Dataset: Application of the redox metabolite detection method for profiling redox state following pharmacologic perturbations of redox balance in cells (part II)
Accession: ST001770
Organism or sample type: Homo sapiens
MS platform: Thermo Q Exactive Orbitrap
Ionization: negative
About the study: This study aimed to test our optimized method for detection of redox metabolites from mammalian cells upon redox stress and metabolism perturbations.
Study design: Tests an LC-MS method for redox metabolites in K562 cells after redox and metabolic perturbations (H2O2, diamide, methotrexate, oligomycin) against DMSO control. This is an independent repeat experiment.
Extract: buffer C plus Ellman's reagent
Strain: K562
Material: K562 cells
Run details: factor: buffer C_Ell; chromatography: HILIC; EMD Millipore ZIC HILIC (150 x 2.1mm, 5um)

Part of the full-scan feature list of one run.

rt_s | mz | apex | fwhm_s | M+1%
273 | 277.995 | 2.8e6 | 13 | -
273 | 257.952 | 2.3e6 | 13 | -
273 | 228.008 | 2.3e6 | 12 | -
273 | 286.972 | 2.0e6 | 15 | -
273 | 261.990 | 1.9e6 | 8 | -
273 | 231.995 | 1.6e6 | 10 | -
274 | 398.968 | 4.9e6 | 15 | -
274 | 261.532 | 1.9e6 | 49 | -
275 | 394.966 | 2.9e9 | 51 | 16
275 | 790.942 | 3.9e8 | 36 | 36
275 | 199.010 | 1.9e7 | 49 | -
275 | 87.885 | 1.3e7 | 36 | -
275 | 276.988 | 1.0e7 | 26 | -
275 | 87.883 | 9.6e6 | 36 | -
275 | 204.979 | 8.3e6 | 49 | -
275 | 217.987 | 7.9e6 | 40 | -
275 | 398.957 | 5.7e6 | 29 | -
275 | 139.985 | 5.6e6 | 42 | -
275 | 98.743 | 4.9e6 | 53 | -
275 | 87.997 | 4.0e6 | 17 | -
275 | 258.029 | 3.4e6 | 9 | -
275 | 154.963 | 3.0e6 | 17 | -
275 | 306.967 | 2.2e6 | 17 | -
275 | 257.948 | 1.5e6 | 8 | -
277 | 153.997 | 1.2e8 | 51 | -
277 | 200.018 | 2.8e7 | 51 | -
277 | 394.939 | 1.8e7 | 52 | -
277 | 162.002 | 5.2e6 | 47 | -
277 | 305.971 | 4.9e6 | 41 | -
277 | 321.985 | 4.5e6 | 8 | -
277 | 301.011 | 2.4e6 | 15 | -
277 | 88.106 | 2.1e6 | 30 | -
277 | 258.020 | 1.7e6 | 13 | -
279 | 257.982 | 3.7e9 | 48 | -
279 | 229.987 | 3.7e8 | 48 | -
279 | 259.977 | 3.4e8 | 48 | -
279 | 306.986 | 2.9e8 | 50 | 13
279 | 169.992 | 1.2e8 | 51 | -
279 | 197.987 | 1.2e8 | 51 | 9
279 | 273.976 | 7.2e7 | 47 | -
279 | 303.975 | 6.0e7 | 48 | -
279 | 397.964 | 4.1e7 | 50 | -
279 | 394.944 | 1.7e7 | 44 | -
279 | 107.991 | 1.6e7 | 64 | -
279 | 172.023 | 1.2e7 | 47 | -
279 | 215.995 | 7.6e6 | 49 | -
279 | 394.931 | 6.7e6 | 41 | -
279 | 155.993 | 6.1e6 | 49 | -
279 | 171.988 | 5.6e6 | 45 | -
279 | 232.986 | 5.1e6 | 6 | -
279 | 111.994 | 3.8e6 | 51 | -
279 | 112.987 | 3.0e6 | 53 | -
279 | 234.970 | 2.6e6 | 17 | -
279 | 202.987 | 2.4e6 | 8 | -
279 | 78.906 | 1.7e6 | 23 | -
280 | 394.923 | 2.2e6 | 17 | -
281 | 218.104 | 1.5e7 | 25 | 24
281 | 261.996 | 4.6e6 | 29 | -
281 | 200.013 | 3.8e6 | 40 | -
281 | 256.974 | 3.5e6 | 32 | -
281 | 257.873 | 3.3e6 | 22 | -
281 | 185.969 | 2.8e6 | 11 | -
281 | 228.996 | 2.6e6 | 13 | -
281 | 87.009 | 2.4e6 | 13 | -
281 | 214.995 | 2.2e6 | 11 | -
281 | 259.963 | 2.0e6 | 9 | -
281 | 233.977 | 1.7e6 | 4 | -
283 | 228.127 | 8.8e6 | 9 | -
283 | 394.757 | 1.2e6 | 5 | -
283 | 233.987 | 1.2e6 | 6 | -
284 | 506.949 | 1.8e6 | 6 | -
284 | 229.135 | 1.2e6 | 7 | -
285 | 307.112 | 1.3e7 | 10 | 15
285 | 335.017 | 1.8e6 | 26 | -
285 | 243.081 | 1.6e6 | 6 | -
286 | 416.948 | 1.4e6 | 30 | -
287 | 164.072 | 2.4e7 | 13 | 11
287 | 167.005 | 2.4e6 | 15 | -
289 | 110.958 | 4.4e6 | 8 | -
289 | 130.051 | 2.3e6 | 8 | -
289 | 181.992 | 1.6e6 | 19 | -
294 | 561.992 | 3.2e6 | 11 | 20
294 | 166.018 | 2.5e6 | 11 | -
294 | 426.937 | 1.4e6 | 22 | -
296 | 812.924 | 3.3e6 | 32 | -
296 | 181.051 | 3.1e6 | 15 | -
298 | 167.035 | 2.7e6 | 13 | -
298 | 94.981 | 1.5e6 | 75 | -
302 | 170.020 | 1.7e6 | 19 | -
302 | 494.891 | 1.1e6 | 19 | -
303 | 229.016 | 8.1e6 | 24 | -
304 | 272.002 | 3.0e7 | 23 | 13
304 | 758.971 | 1.6e7 | 32 | -
304 | 198.015 | 1.6e7 | 23 | 13
307 | 362.993 | 8.7e7 | 30 | 14
307 | 275.013 | 7.5e7 | 29 | 13
307 | 228.013 | 6.6e7 | 22 | -
307 | 245.015 | 6.9e6 | 30 | -
307 | 269.039 | 3.8e6 | 24 | 14
307 | 230.008 | 2.9e6 | 22 | 15
307 | 217.020 | 2.3e6 | 30 | -
307 | 319.003 | 1.8e6 | 23 | 12
307 | 761.971 | 1.1e6 | 30 | -
309 | 759.974 | 5.8e6 | 32 | -
309 | 126.986 | 1.5e6 | 26 | -
309 | 255.233 | 1.1e6 | 41 | 26
313 | 760.969 | 2.8e6 | 34 | -
315 | 89.024 | 1.2e7 | 6 | -
317 | 726.997 | 7.9e6 | 26 | 36
319 | 137.105 | 1.7e6 | 17 | -
321 | 130.087 | 8.3e7 | 15 | 7
321 | 160.062 | 1.5e6 | 26 | -
321 | 129.019 | 1.1e6 | 28 | -
326 | 89.024 | 4.7e8 | 17 | -
328 | 221.012 | 1.3e6 | 4 | -
332 | 89.021 | 3.3e6 | 13 | -
334 | 90.028 | 1.7e7 | 17 | 1
334 | 89.022 | 3.1e6 | 15 | -
336 | 187.042 | 1.0e7 | 28 | 7
336 | 91.029 | 3.6e6 | 30 | -
336 | 186.046 | 2.8e6 | 24 | -
336 | 129.019 | 1.5e6 | 9 | -
336 | 87.009 | 1.2e6 | 34 | -
339 | 89.024 | 4.7e8 | 11 | -
343 | 129.019 | 1.8e6 | 6 | -
343 | 166.055 | 1.3e6 | 69 | -
345 | 89.028 | 1.4e6 | 19 | -
347 | 89.024 | 3.4e8 | 9 | -
347 | 130.087 | 5.6e7 | 17 | 7
364 | 142.999 | 1.5e6 | 11 | -
367 | 89.024 | 3.3e7 | 11 | -
367 | 203.083 | 6.5e6 | 20 | 11
367 | 148.044 | 4.8e6 | 17 | 5
367 | 129.019 | 3.8e6 | 39 | -
373 | 89.024 | 1.3e7 | 11 | -
374 | 254.016 | 5.6e6 | 16 | 7
377 | 236.005 | 1.2e6 | 17 | -
380 | 217.083 | 1.3e6 | 11 | -
382 | 320.063 | 9.0e6 | 6 | 13
382 | 302.052 | 6.2e6 | 6 | 11
382 | 257.078 | 5.4e6 | 5 | 7
382 | 279.060 | 4.0e6 | 9 | 9
382 | 128.039 | 3.7e6 | 11 | -
382 | 128.030 | 3.0e6 | 11 | -
382 | 142.999 | 2.5e6 | 17 | -
382 | 128.042 | 1.9e6 | 6 | -
382 | 386.974 | 1.6e6 | 10 | 16
382 | 373.018 | 1.6e6 | 6 | 9
383 | 651.092 | 2.5e6 | 6 | 37
384 | 128.035 | 5.5e8 | 9 | 6
384 | 364.991 | 1.7e8 | 8 | 15
384 | 274.000 | 2.3e7 | 6 | 14
384 | 153.997 | 7.1e6 | 11 | 6
384 | 230.011 | 6.5e6 | 6 | 14
384 | 173.009 | 5.3e6 | 11 | 9
384 | 321.001 | 4.0e6 | 7 | 12
384 | 752.977 | 3.4e6 | 9 | 35
384 | 123.999 | 3.3e6 | 11 | 5
384 | 730.993 | 2.6e6 | 9 | 38
384 | 155.010 | 2.4e6 | 11 | -
384 | 165.997 | 2.2e6 | 9 | -
384 | 129.032 | 1.8e6 | 9 | -
384 | 197.031 | 1.7e6 | 11 | 12
384 | 150.002 | 1.6e6 | 11 | -
384 | 111.020 | 1.5e6 | 9 | -
384 | 150.017 | 1.5e6 | 15 | -
384 | 120.999 | 1.4e6 | 9 | -
384 | 189.004 | 1.3e6 | 11 | -
385 | 241.021 | 2.4e6 | 7 | 16
386 | 167.005 | 1.5e6 | 11 | -
390 | 254.016 | 5.2e6 | 10 | 6
390 | 236.005 | 1.4e6 | 10 | 7
393 | 146.046 | 1.3e7 | 11 | 5
397 | 89.025 | 5.0e6 | 46 | -
397 | 189.041 | 2.5e6 | 13 | 7
397 | 320.063 | 1.7e6 | 22 | -
397 | 124.992 | 1.1e6 | 11 | -
401 | 126.905 | 2.3e6 | 11 | -
401 | 243.062 | 1.5e6 | 13 | 11
401 | 302.052 | 1.1e6 | 21 | 12
406 | 246.062 | 1.8e6 | 20 | 11
406 | 94.981 | 1.4e6 | 30 | -
406 | 166.055 | 1.1e6 | 74 | -
410 | 129.019 | 5.8e6 | 28 | -
410 | 75.009 | 1.2e6 | 11 | -
414 | 116.072 | 1.3e7 | 13 | 6
419 | 151.026 | 4.9e6 | 13 | 5
427 | 333.019 | 2.7e6 | 16 | 15
428 | 147.030 | 1.5e6 | 39 | -
428 | 242.028 | 1.1e6 | 15 | 14
432 | 121.030 | 1.3e6 | 13 | -
434 | 114.056 | 2.8e7 | 13 | 5
443 | 173.009 | 2.4e6 | 80 | 8
443 | 121.030 | 1.4e6 | 15 | -
443 | 142.999 | 1.4e6 | 22 | -
443 | 202.049 | 1.1e6 | 19 | 10
444 | 261.062 | 2.4e6 | 15 | 11
444 | 348.964 | 1.4e6 | 15 | 11
445 | 180.067 | 2.0e7 | 13 | 9
445 | 151.061 | 2.0e6 | 15 | 7
445 | 383.123 | 1.3e6 | 10 | 19
447 | 105.019 | 6.3e6 | 6 | 3
469 | 121.030 | 2.1e6 | 24 | -
473 | 165.019 | 6.3e6 | 67 | 9
473 | 147.030 | 2.6e6 | 71 | -
473 | 367.106 | 2.4e6 | 14 | 14
473 | 71.014 | 1.5e6 | 17 | 4
473 | 179.056 | 1.2e6 | 20 | 6
473 | 130.015 | 1.2e6 | 24 | 5
475 | 113.024 | 1.3e6 | 15 | -
480 | 327.057 | 4.7e6 | 13 | 10
480 | 287.052 | 3.2e6 | 14 | 12
480 | 323.080 | 1.6e6 | 13 | -
480 | 94.981 | 1.5e6 | 93 | -
480 | 103.004 | 1.1e6 | 7 | -
486 | 167.021 | 8.5e6 | 13 | 5
486 | 335.050 | 1.4e6 | 8 | 9
488 | 355.052 | 3.2e6 | 15 | 14
488 | 331.054 | 2.7e6 | 8 | 10
490 | 163.025 | 3.1e7 | 17 | 5
493 | 103.004 | 7.3e6 | 13 | -
493 | 245.043 | 2.0e6 | 10 | 6
493 | 307.048 | 1.9e6 | 11 | 9
493 | 485.020 | 1.4e6 | 8 | 17
494 | 325.095 | 1.9e6 | 11 | -
495 | 135.030 | 4.4e7 | 13 | 4
495 | 181.072 | 1.2e7 | 13 | 8
495 | 279.053 | 3.1e6 | 10 | 9
497 | 106.996 | 2.4e6 | 13 | 9
497 | 184.961 | 1.2e6 | 13 | -
498 | 316.991 | 7.9e7 | 15 | 11
498 | 634.992 | 7.5e6 | 12 | 27
499 | 197.987 | 6.1e7 | 17 | 8
499 | 153.997 | 9.0e6 | 17 | 7
499 | 185.969 | 2.9e6 | 15 | 8
499 | 656.974 | 2.6e6 | 14 | -
499 | 338.973 | 1.8e6 | 19 | -
499 | 320.998 | 1.4e6 | 16 | 11
501 | 270.946 | 2.9e6 | 12 | 8
501 | 229.959 | 1.6e6 | 14 | 8
501 | 507.003 | 1.1e6 | 16 | 21
503 | 96.970 | 6.2e6 | 9 | -
503 | 189.004 | 1.9e6 | 28 | 6
505 | 142.999 | 9.6e6 | 9 | 6
508 | 115.004 | 4.7e6 | 11 | 7
508 | 217.048 | 3.6e6 | 17 | 7
508 | 180.991 | 1.6e6 | 13 | -
510 | 145.014 | 1.4e8 | 11 | 6
510 | 226.997 | 1.1e8 | 16 | 7
510 | 173.009 | 1.3e7 | 19 | 7
510 | 99.009 | 8.7e6 | 17 | 5
510 | 208.986 | 7.9e6 | 19 | 7
510 | 111.009 | 4.8e6 | 19 | 7
510 | 87.009 | 2.7e6 | 26 | -
510 | 85.030 | 2.5e6 | 28 | -
510 | 94.925 | 1.1e6 | 11 | -
510 | 161.009 | 1.1e6 | 52 | -
512 | 129.019 | 1.3e7 | 39 | 5
512 | 96.970 | 8.1e6 | 13 | -
512 | 190.036 | 8.0e6 | 11 | 8
512 | 98.967 | 3.1e6 | 19 | -
512 | 112.988 | 2.2e6 | 15 | -
512 | 117.019 | 2.2e6 | 24 | -
512 | 175.025 | 1.9e6 | 19 | -
512 | 290.088 | 1.5e6 | 8 | 7
512 | 92.928 | 1.3e6 | 13 | -
512 | 88.004 | 1.2e6 | 17 | -
513 | 275.054 | 1.1e6 | 9 | 10
514 | 215.033 | 1.3e8 | 13 | 7
516 | 226.013 | 2.9e6 | 18 | -
516 | 128.035 | 1.9e6 | 34 | -
516 | 308.099 | 1.9e6 | 14 | 14
518 | 367.106 | 3.0e6 | 18 | 13
521 | 118.051 | 4.8e6 | 15 | 4
521 | 292.073 | 3.7e6 | 11 | 11
521 | 242.080 | 3.0e6 | 12 | -
521 | 121.030 | 2.8e6 | 11 | -
523 | 89.024 | 4.4e6 | 15 | -
523 | 71.014 | 2.8e6 | 21 | -
523 | 94.981 | 1.2e6 | 9 | -
525 | 171.007 | 8.0e6 | 11 | 3
525 | 318.096 | 6.6e6 | 11 | 9
525 | 256.096 | 1.8e6 | 11 | 11
525 | 197.022 | 1.3e6 | 13 | -
525 | 664.120 | 1.2e6 | 14 | 24
525 | 112.052 | 1.1e6 | 9 | 6
527 | 130.062 | 1.4e7 | 13 | 5
527 | 310.126 | 5.0e6 | 13 | 12
527 | 387.166 | 3.9e6 | 9 | 13
527 | 113.024 | 2.6e6 | 15 | -
527 | 101.024 | 1.9e6 | 24 | -
529 | 88.040 | 1.8e7 | 11 | 3
529 | 130.051 | 1.7e7 | 13 | 6
529 | 195.051 | 1.3e7 | 15 | 6
529 | 154.062 | 4.5e6 | 28 | -
529 | 121.030 | 3.9e6 | 11 | -
529 | 141.980 | 1.7e6 | 9 | -
531 | 165.041 | 2.6e7 | 15 | 5
531 | 71.014 | 3.5e6 | 9 | -
531 | 310.115 | 1.4e6 | 13 | 12
533 | 353.090 | 2.7e6 | 12 | 11
538 | 139.985 | 4.5e7 | 15 | 2
538 | 121.030 | 3.4e6 | 6 | -
538 | 295.043 | 3.0e6 | 13 | 12
538 | 119.035 | 1.4e6 | 19 | -
539 | 379.070 | 1.4e6 | 19 | -
540 | 147.030 | 1.0e7 | 19 | 5
540 | 71.014 | 4.8e6 | 13 | 3
540 | 168.043 | 4.4e6 | 11 | 5
540 | 179.056 | 3.8e6 | 24 | 6
540 | 87.009 | 3.8e6 | 24 | 3
540 | 101.024 | 3.2e6 | 19 | 5
540 | 206.031 | 2.7e6 | 43 | -
540 | 346.056 | 2.7e6 | 11 | 11
540 | 348.107 | 2.3e6 | 7 | 10
540 | 111.009 | 1.9e6 | 17 | -
540 | 85.030 | 1.8e6 | 17 | -
540 | 161.046 | 1.5e6 | 24 | 6
540 | 143.035 | 1.2e6 | 26 | 10
541 | 472.064 | 2.5e6 | 11 | 16
541 | 353.054 | 1.1e6 | 13 | 14
542 | 94.981 | 1.4e6 | 62 | -
543 | 331.072 | 5.1e7 | 15 | 11
544 | 191.020 | 1.5e7 | 28 | -
544 | 165.020 | 1.1e7 | 34 | -
544 | 121.030 | 3.9e6 | 13 | 8
544 | 272.089 | 3.8e6 | 17 | 11
544 | 325.126 | 2.8e6 | 7 | 8
544 | 383.047 | 1.3e6 | 13 | 13
545 | 662.104 | 9.4e6 | 11 | 25
545 | 319.079 | 1.1e6 | 6 | 10
546 | 540.054 | 5.5e6 | 11 | 18
546 | 189.004 | 2.0e6 | 28 | -
546 | 108.013 | 1.3e6 | 13 | -
548 | 145.062 | 8.2e7 | 13 | 5
548 | 367.053 | 8.5e6 | 13 | 14
548 | 127.051 | 5.7e6 | 13 | -
548 | 365.037 | 1.5e6 | 17 | -
548 | 371.084 | 1.4e6 | 10 | 14
548 | 787.122 | 1.4e6 | 11 | 28
553 | 838.141 | 2.0e6 | 13 | 31
555 | 124.007 | 1.0e8 | 15 | 2
555 | 175.014 | 6.1e6 | 19 | -
555 | 131.046 | 5.8e6 | 6 | -
555 | 249.022 | 5.8e6 | 10 | 9
555 | 456.087 | 4.2e6 | 27 | 16
556 | 499.052 | 1.7e6 | 10 | 5
557 | 300.040 | 4.5e7 | 12 | 9
557 | 175.007 | 2.7e6 | 9 | -
557 | 358.047 | 1.9e6 | 20 | -
557 | 322.022 | 1.6e6 | 22 | 4
557 | 113.036 | 1.6e6 | 11 | -
559 | 115.004 | 7.7e7 | 9 | -
559 | 175.018 | 2.4e7 | 15 | -
559 | 175.033 | 2.0e7 | 13 | -
559 | 174.017 | 8.2e6 | 26 | -
559 | 175.052 | 5.0e6 | 15 | -
559 | 174.964 | 3.4e6 | 11 | -
559 | 271.004 | 1.4e6 | 22 | -
561 | 175.025 | 3.1e9 | 19 | 7
561 | 351.058 | 1.0e8 | 18 | 14
561 | 175.341 | 1.1e6 | 17 | -
561 | 131.035 | 1.1e6 | 17 | -
563 | 175.036 | 5.9e6 | 19 | -
563 | 113.024 | 5.6e6 | 19 | -
563 | 175.038 | 3.6e6 | 17 | -
563 | 174.961 | 2.4e6 | 11 | -
563 | 175.042 | 2.0e6 | 15 | -
563 | 112.988 | 1.8e6 | 28 | -
563 | 375.003 | 1.1e6 | 18 | -
563 | 73.029 | 1.1e6 | 26 | -
566 | 175.033 | 1.9e7 | 13 | -
566 | 127.004 | 4.9e6 | 19 | -
566 | 116.007 | 3.6e6 | 19 | -
566 | 99.009 | 2.2e6 | 26 | -
566 | 350.050 | 1.1e6 | 6 | -
568 | 373.040 | 6.0e6 | 16 | 16
568 | 135.030 | 4.0e6 | 21 | -
568 | 175.001 | 2.0e6 | 9 | -
570 | 359.043 | 7.4e6 | 22 | 17
570 | 254.991 | 4.2e6 | 9 | 7
570 | 406.009 | 2.5e6 | 10 | 13
570 | 229.977 | 1.1e6 | 9 | 1
572 | 175.088 | 1.2e6 | 9 | -
574 | 534.123 | 2.9e6 | 8 | 19
574 | 209.031 | 2.0e6 | 26 | -
574 | 390.081 | 1.3e6 | 9 | 17
575 | 385.063 | 2.2e6 | 14 | 10
576 | 165.020 | 9.9e6 | 43 | 9
576 | 121.030 | 3.3e6 | 21 | -
578 | 214.049 | 5.9e6 | 13 | 5
578 | 78.959 | 3.6e6 | 6 | -
578 | 74.025 | 3.0e6 | 13 | -
578 | 104.035 | 2.3e6 | 11 | -
578 | 130.051 | 2.2e6 | 6 | -
578 | 358.091 | 1.2e6 | 13 | 21
581 | 182.059 | 3.2e7 | 13 | 5
581 | 96.970 | 3.2e7 | 15 | -
581 | 244.059 | 3.0e7 | 12 | 7
581 | 280.036 | 4.6e6 | 11 | 5
